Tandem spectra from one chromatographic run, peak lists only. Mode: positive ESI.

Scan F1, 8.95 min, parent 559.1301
73.046	2
91.056	1
207.030	1
223.062	10
224.063	6
225.057	8
226.044	5
227.039	5
228.038	1
268.992	1
281.052	2
282.051	2
283.049	2
285.008	4
286.010	4
287.007	7
288.006	1
289.010	1
297.081	1
299.061	9
300.062	5
301.058	11
302.057	3
303.023	1
303.060	1
355.067	5
356.071	7
357.068	14
358.070	6
359.022	1
359.057	2
360.032	1
361.033	1
371.103	1
373.099	2
559.130	100

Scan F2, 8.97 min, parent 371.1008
73.047	11
91.056	9
133.013	4
149.045	13
151.020	4
167.054	6
169.038	9
225.040	7
266.997	39
267.998	10
268.977	27
269.975	5
270.974	5
281.049	16
283.031	16
284.031	4
285.008	100
286.010	25
287.007	9
288.014	4
299.060	53
300.060	12
301.054	6
303.022	7
304.023	5
355.072	5
356.078	6
368.423	4

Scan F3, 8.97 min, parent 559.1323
73.047	1
91.055	1
149.044	1
207.031	2
223.063	14
224.062	9
225.054	10
226.044	4
227.038	8
228.039	2
266.988	1
268.991	3
269.997	1
281.047	3
282.050	2
283.047	3
285.006	5
286.010	4
287.005	8
288.011	2
297.083	2
299.062	9
300.062	5
301.057	12
302.058	3
355.069	6
356.072	8
357.067	19
358.072	7
359.062	2
361.030	2
371.102	2
372.100	2
373.093	2
559.131	100

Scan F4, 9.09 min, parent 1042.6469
142.025	2
152.068	6
220.036	18
250.046	5
268.061	3
286.067	3
430.110	6
448.120	5
466.130	9
575.502	18
576.505	7
577.519	100
578.522	42
579.524	11
794.534	3
796.553	12
797.552	8
826.544	3
844.571	3
1006.614	2
1042.647	8

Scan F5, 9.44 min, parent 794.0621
86.095	3
146.980	15
184.073	100
185.076	6
502.322	2
599.504	6
600.506	4
621.484	12
622.490	6
623.501	3
745.480	8
746.484	6
747.490	4
782.569	8
783.558	4

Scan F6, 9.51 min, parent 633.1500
73.045	3
149.042	3
183.174	3
223.061	8
224.057	2
225.057	8
226.045	2
266.996	3
283.045	4
285.011	5
287.005	8
297.078	2
299.062	6
300.060	6
301.059	8
302.059	3
355.070	10
356.070	9
357.066	18
358.061	2
359.061	3
360.029	3
362.024	3
371.099	3
373.096	6
411.358	2
412.347	2
431.085	4
433.321	3
439.385	2
467.410	2
633.149	100

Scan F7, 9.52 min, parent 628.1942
73.046	5
167.055	6
183.174	2
207.032	4
223.062	52
224.064	10
225.044	18
226.042	5
266.996	6
281.049	13
282.049	5
285.009	37
286.008	6
287.002	3
297.082	9
298.088	3
299.061	46
300.061	12
301.058	8
303.019	4
341.018	6
355.069	100
356.070	33
357.069	23
358.067	5
359.028	21
360.031	5
361.034	5
371.099	23
372.100	9
373.083	7
411.349	4
429.088	11
430.089	5
431.084	3
445.116	2

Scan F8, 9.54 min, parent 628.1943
73.046	6
91.058	4
149.043	6
167.054	8
207.030	5
223.062	55
224.064	10
225.042	28
226.042	7
267.000	11
281.051	16
282.051	5
285.008	45
286.009	12
287.008	7
297.080	6
298.083	3
299.062	58
300.062	12
301.060	11
303.022	4
341.018	7
355.069	100
356.072	29
357.067	21
358.068	4
359.030	22
360.027	10
361.027	4
371.100	19
372.101	8
373.085	6
411.345	4
429.088	10
430.084	4
445.119	3

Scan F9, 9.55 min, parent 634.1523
73.044	3
183.171	3
223.062	6
224.065	4
225.046	9
226.049	3
286.004	5
287.010	7
299.058	6
300.063	3
301.059	5
302.057	4
355.071	5
356.069	7
357.066	16
358.067	12
359.032	3
359.065	5
360.030	4
361.027	5
362.030	6
373.094	4
374.100	4
411.344	9
412.352	4
439.378	3
467.405	3
634.152	100

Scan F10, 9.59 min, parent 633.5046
183.172	7
383.317	11
405.296	5
411.349	19
412.348	6
433.327	5
439.370	6
467.404	5
468.413	5
633.504	100

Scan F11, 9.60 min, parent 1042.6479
152.070	4
220.035	11
250.049	5
265.254	2
430.111	5
448.125	5
466.133	9
575.506	6
577.519	100
578.523	38
579.526	9
796.546	16
797.555	7
798.560	4
826.549	2
844.569	2
1006.620	3
1024.637	2
1042.649	7

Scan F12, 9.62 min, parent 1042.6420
152.066	3
220.036	11
239.236	2
250.045	3
265.252	3
268.057	2
430.110	3
448.121	4
466.134	6
575.508	4
576.509	2
577.519	100
578.524	36
579.526	10
796.552	9
797.559	6
826.553	2
844.583	3
1006.615	3
1042.647	6

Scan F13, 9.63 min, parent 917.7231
261.220	3
263.233	3
319.223	5
597.490	2
598.495	3
599.501	3
600.500	3
601.515	2
621.484	3
637.485	8
638.477	4
877.722	2
878.706	2
917.721	100

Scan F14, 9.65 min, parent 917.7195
184.076	2
243.209	1
261.222	2
262.227	2
319.221	6
320.232	2
576.508	2
597.485	3
598.490	3
599.495	3
600.507	4
601.510	3
633.507	2
637.477	8
638.488	3
878.731	2
917.720	100

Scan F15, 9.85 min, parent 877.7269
109.100	7
137.133	4
261.218	4
265.256	5
283.016	17
284.002	4
286.990	37
287.995	4
304.997	12
305.978	6
461.196	4
523.454	5
541.465	5
575.502	15
577.519	19
578.520	6
597.488	19
598.491	14
599.496	7
600.508	5
601.519	26
602.519	10
603.532	28
604.537	8
623.507	4
806.567	4
807.570	5
877.731	100

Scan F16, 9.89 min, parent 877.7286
247.239	4
261.219	3
263.236	6
283.018	19
286.988	31
287.995	3
289.251	3
305.981	7
523.458	4
541.464	3
575.505	17
577.517	18
578.531	5
597.488	23
598.494	11
599.512	9
600.516	4
601.514	17
602.525	8
603.533	25
604.517	3
604.550	6
615.499	4
623.505	4
807.555	3
874.478	4
877.728	100

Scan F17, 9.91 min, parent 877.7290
95.084	4
109.100	4
121.100	4
137.133	5
222.230	4
245.228	4
261.220	6
263.241	10
265.144	4
283.018	27
286.989	35
305.004	6
305.985	9
337.274	7
425.345	5
499.376	5
502.322	4
503.381	4
523.452	4
541.463	6
575.504	18
576.504	6
577.521	17
578.523	6
597.491	30
598.489	10
599.502	9
601.260	4
601.514	21
602.525	7
603.532	29
604.539	5
806.561	5
877.729	100

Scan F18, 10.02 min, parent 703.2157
73.046	3
91.056	3
149.043	6
167.054	7
184.072	26
223.063	40
224.064	8
225.044	15
226.043	3
266.998	7
281.050	10
282.052	3
283.048	3
285.009	30
286.008	6
287.008	4
297.082	9
299.062	49
300.062	12
301.059	8
341.017	10
355.070	100
356.070	29
357.067	21
358.065	6
359.027	43
360.028	14
361.026	9
371.101	27
372.101	8
373.093	7
429.088	22
430.088	9
431.086	6
445.119	7
446.121	3

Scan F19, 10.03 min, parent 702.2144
73.046	5
91.056	4
149.042	8
167.055	11
184.073	15
223.063	44
224.063	8
225.043	17
226.040	4
239.093	3
266.997	9
281.050	13
282.049	5
285.009	31
286.009	8
287.007	4
297.081	9
298.082	3
299.062	53
300.062	13
301.059	8
341.018	11
342.019	4
355.070	100
356.070	35
357.069	21
359.028	44
360.028	13
361.025	8
371.101	29
372.101	8
373.087	7
429.088	20
430.089	7
431.088	6
445.121	7

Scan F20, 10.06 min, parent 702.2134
73.046	13
149.044	7
167.054	10
184.072	81
223.063	49
224.062	10
225.042	20
226.041	5
266.998	6
268.002	5
281.049	12
285.009	36
286.007	8
287.005	5
297.081	10
298.083	5
299.061	57
300.059	14
301.060	6
341.017	14
342.018	5
355.069	100
356.070	28
357.068	18
359.027	45
360.028	12
361.028	9
371.100	26
372.102	9
373.090	11
429.086	20
430.089	7
445.123	5
446.119	4
563.506	6
601.509	10

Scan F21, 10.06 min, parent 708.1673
184.072	100
185.076	7
224.064	5
225.058	2
286.014	3
287.001	3
299.062	4
301.061	3
355.070	6
356.068	3
357.063	6
358.070	3
372.101	3
432.082	3
563.497	5
564.505	4
705.598	4
706.596	3
708.171	47

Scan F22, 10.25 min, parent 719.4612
81.069	4
95.085	4
97.100	5
120.966	19
123.113	7
184.072	33
239.238	8
263.236	21
306.285	5
313.274	6
337.273	4
439.218	5
457.237	5
575.503	100
576.508	54
577.516	34
578.522	15
579.526	6
599.502	44
600.503	20
601.508	8
619.486	5
621.485	58
622.486	25
623.496	10
719.468	26

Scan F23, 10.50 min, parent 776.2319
73.046	4
149.044	7
167.054	7
184.072	14
223.062	31
224.064	8
225.043	13
239.093	4
266.997	6
281.050	12
285.009	22
286.011	5
287.006	3
297.081	11
299.061	47
300.063	16
301.058	7
341.019	9
342.017	4
355.069	100
356.070	35
357.068	20
358.067	4
359.028	35
360.029	10
361.025	6
371.101	30
372.101	11
373.091	7
415.035	4
429.089	22
430.090	8
431.087	6
445.120	8
446.120	4
575.500	5

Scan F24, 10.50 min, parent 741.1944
73.046	7
91.057	5
147.063	11
149.044	33
167.054	35
184.072	7
221.083	13
225.043	24
226.042	5
239.094	34
240.096	7
241.093	5
281.050	23
282.053	7
285.009	12
286.009	4
299.061	100
300.062	26
301.059	15
341.017	12
342.017	7
344.975	14
355.068	25
356.067	7
357.068	5
359.027	58
360.027	18
361.027	10
415.036	27
416.037	9
417.034	9
429.087	10
430.090	5
503.105	9
601.517	12
603.530	4

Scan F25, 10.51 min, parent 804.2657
146.981	8
167.054	2
184.071	12
195.087	12
355.069	3
355.287	9
359.033	3
377.260	4
405.300	6
523.471	4
545.458	3
621.480	4
623.507	3
633.506	100
634.507	49
635.511	14
745.470	5

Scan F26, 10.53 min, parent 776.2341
73.046	4
149.044	7
167.054	10
184.073	40
223.063	29
224.064	9
225.043	14
266.999	5
281.050	14
285.008	28
286.011	7
287.005	5
297.084	6
299.061	46
300.062	13
301.058	9
341.016	10
355.069	100
356.070	34
357.067	20
359.028	38
360.025	10
361.029	6
371.101	33
372.100	10
373.094	7
415.034	5
429.089	18
430.087	8
431.086	4
445.119	11
446.123	5
575.503	13
576.510	6
633.508	14
634.506	6

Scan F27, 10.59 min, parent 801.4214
87.042	2
146.980	4
184.071	6
195.085	6
355.286	4
377.265	4
383.312	2
515.413	2
523.472	4
524.478	3
545.456	4
546.462	2
601.527	2
621.483	4
633.504	100
634.510	40
635.511	13
659.521	5
660.520	4
745.489	2

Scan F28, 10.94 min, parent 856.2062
167.054	3
223.063	11
224.066	3
225.045	4
225.062	5
239.096	4
283.018	3
285.009	6
286.008	4
287.007	7
297.085	4
299.060	11
300.064	7
301.060	11
343.016	3
355.069	25
356.069	22
357.068	30
358.068	14
359.029	9
359.068	7
360.028	8
361.027	9
362.025	3
371.100	9
372.102	9
373.097	8
374.098	5
429.089	6
430.084	5
431.086	9
432.086	4
447.120	4
685.530	8
686.543	4
856.208	100

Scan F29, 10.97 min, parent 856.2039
167.055	8
223.062	11
224.064	7
225.064	5
281.055	5
283.017	12
285.008	8
286.009	7
287.007	6
288.011	4
299.061	15
300.065	9
301.058	11
355.070	20
356.069	25
357.068	29
358.065	16
359.025	10
360.027	14
361.025	8
362.028	6
371.101	10
372.103	7
373.096	12
374.097	6
429.091	5
430.085	7
431.088	9
432.087	6
445.123	5
575.498	5
576.499	6
685.542	29
686.541	9
687.555	5
856.207	100

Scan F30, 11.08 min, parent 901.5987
200.122	4
305.978	4
475.286	3
533.326	4
645.547	3
707.459	3
901.595	100

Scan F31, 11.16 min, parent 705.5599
184.073	100
573.484	5
604.535	3
646.544	4
705.565	42

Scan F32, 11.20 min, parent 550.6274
547.374	6
550.629	100

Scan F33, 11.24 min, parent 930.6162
475.288	5
533.323	3
766.520	3
928.162	3
930.621	100

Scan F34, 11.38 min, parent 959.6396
417.250	5
475.281	3
533.326	4
649.398	4
957.659	5
959.640	100

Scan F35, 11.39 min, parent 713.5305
282.285	7
437.206	8
461.203	7
601.523	18
645.543	100
646.547	39
647.529	23
711.552	25

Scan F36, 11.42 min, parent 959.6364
157.123	3
475.286	4
533.330	4
823.542	4
959.639	100

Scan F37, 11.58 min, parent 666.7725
651.433	8
652.101	8
666.771	100

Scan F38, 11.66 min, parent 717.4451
120.966	5
124.937	5
142.948	9
437.205	14
461.205	26
462.208	9
463.213	5
577.525	14
578.518	13
599.503	10
601.521	30
603.534	6
621.488	8
623.495	20
624.498	7
647.518	35
648.523	11
717.442	100

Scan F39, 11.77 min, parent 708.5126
184.072	19
439.199	12
440.205	8
495.265	63
496.271	26
497.269	6
551.328	85
552.337	36
607.391	99
608.395	42
609.400	9
663.455	100
664.459	45
665.461	9
686.455	5
705.487	3
705.798	5
706.534	5
708.505	4

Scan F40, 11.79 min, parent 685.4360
685.436	100

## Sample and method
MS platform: maXis
Study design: Untargeted LC-MS/MS metabolomics of commercial candy and confectionery products from the Global FoodOmics project. Each food item is extracted with ethanol and compared across product types; blanks and a standard mix are included.
Run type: blank
Method: C18 RP-UHPLC, positive mode, maXis Impact
Title: GFOP - Food - Plate23 candy complex
Accession: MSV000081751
